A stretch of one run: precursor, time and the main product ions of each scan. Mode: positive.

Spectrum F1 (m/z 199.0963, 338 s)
81.0340: 26
87.0445: 14
95.0496: 17
97.0652: 14
99.0443: 10
100.0760: 8
109.0286: 29
111.0441: 8
111.1169: 6
113.0599: 20
125.0231: 6
125.0597: 14
127.0392: 9
139.0389: 9
139.0749: 12
141.0544: 17
167.0699: 10
199.0961: 100

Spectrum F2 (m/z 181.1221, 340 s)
81.0704: 2
93.0702: 2
95.0859: 5
97.0652: 2
107.0858: 3
109.1013: 2
111.0807: 15
119.0857: 1
121.1012: 3
123.0805: 1
125.0962: 2
135.1167: 13
137.1323: 1
139.0755: 1
139.1117: 2
153.1272: 22
163.1114: 2
181.1221: 100

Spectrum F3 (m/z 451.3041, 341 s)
81.0704: 30
85.0653: 9
95.0859: 33
98.9845: 58
99.0808: 35
103.0393: 22
109.1014: 18
133.1014: 10
135.1167: 24
185.1322: 9
203.1439: 17
221.1533: 11
313.2174: 16
379.2634: 33
397.2730: 63
415.2838: 84
433.2971: 74
451.3069: 100

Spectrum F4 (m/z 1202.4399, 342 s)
95.0498: 9
99.0445: 15
141.0547: 13
155.0699: 100
173.0811: 12
191.0929: 6
213.1107: 7
250.0174: 6
290.8651: 8
1061.6248: 9

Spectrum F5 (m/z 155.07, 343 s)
81.0340: 4
95.0495: 100
96.0573: 3
97.0651: 11
112.0521: 4
113.9640: 5
123.0441: 4
125.0597: 13
127.0754: 24
155.0701: 43

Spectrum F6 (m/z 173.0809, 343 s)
75.0445: 18
81.0340: 87
85.0653: 20
87.0445: 35
95.0496: 84
97.0287: 54
99.0444: 45
101.0599: 19
109.0288: 33
111.0442: 32
113.0599: 100
115.0390: 30
125.0599: 14
127.0753: 47
129.0547: 17
141.0544: 53
155.0701: 29
173.0804: 74

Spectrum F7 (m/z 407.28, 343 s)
81.0704: 20
95.0858: 17
99.0808: 35
103.0393: 14
107.0858: 37
109.1015: 14
115.0754: 12
117.0914: 13
149.0958: 33
157.1220: 59
167.1065: 13
187.1478: 14
233.1539: 16
235.1684: 15
353.2466: 43
371.2585: 51
389.2692: 70
407.2824: 100

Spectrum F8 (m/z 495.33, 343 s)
81.0704: 34
85.0656: 19
95.0859: 36
99.0808: 34
103.0397: 21
161.1325: 17
201.1279: 19
203.1442: 17
219.1379: 27
221.1534: 31
237.1487: 20
331.2636: 22
405.2781: 20
423.2870: 29
441.2986: 56
459.3093: 100
477.3206: 78
495.3289: 67

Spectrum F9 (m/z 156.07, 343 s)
95.0495: 35
96.0528: 100
97.0654: 4
98.0685: 12
110.0713: 4
113.0555: 5
124.0474: 4
126.0631: 16
127.0755: 5
128.0787: 32
156.0736: 58

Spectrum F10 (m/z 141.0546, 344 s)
81.0340: 31
85.0653: 4
100.0760: 12
109.0287: 100
111.0443: 5
113.0599: 22
141.0547: 23

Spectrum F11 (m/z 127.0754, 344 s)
81.0340: 18
81.0703: 8
95.0496: 55
97.0285: 2
97.0653: 13
99.0443: 2
109.0286: 14
109.0651: 4
109.1015: 5
112.0522: 2
127.0754: 100

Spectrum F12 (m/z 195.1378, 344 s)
79.0549: 10
81.0705: 11
89.0603: 24
93.0703: 24
95.0859: 36
107.0856: 16
109.1014: 100
111.0807: 38
123.1166: 14
125.0960: 29
135.1165: 27
139.0753: 44
149.1325: 65
151.1483: 28
153.0907: 12
167.1430: 60
177.1277: 18
195.1373: 50

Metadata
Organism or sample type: Homo sapiens
Instrument: Q Exactive
Study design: Fecal samples from participants of a citizen-science gut microbiome project (American Gut and UK gut) were analysed by mass spectrometry.
Sample: method: Q Exactive; material: feces
Study: AMG SeedGrant
Keywords: fecal, American gut, uk gut
Repository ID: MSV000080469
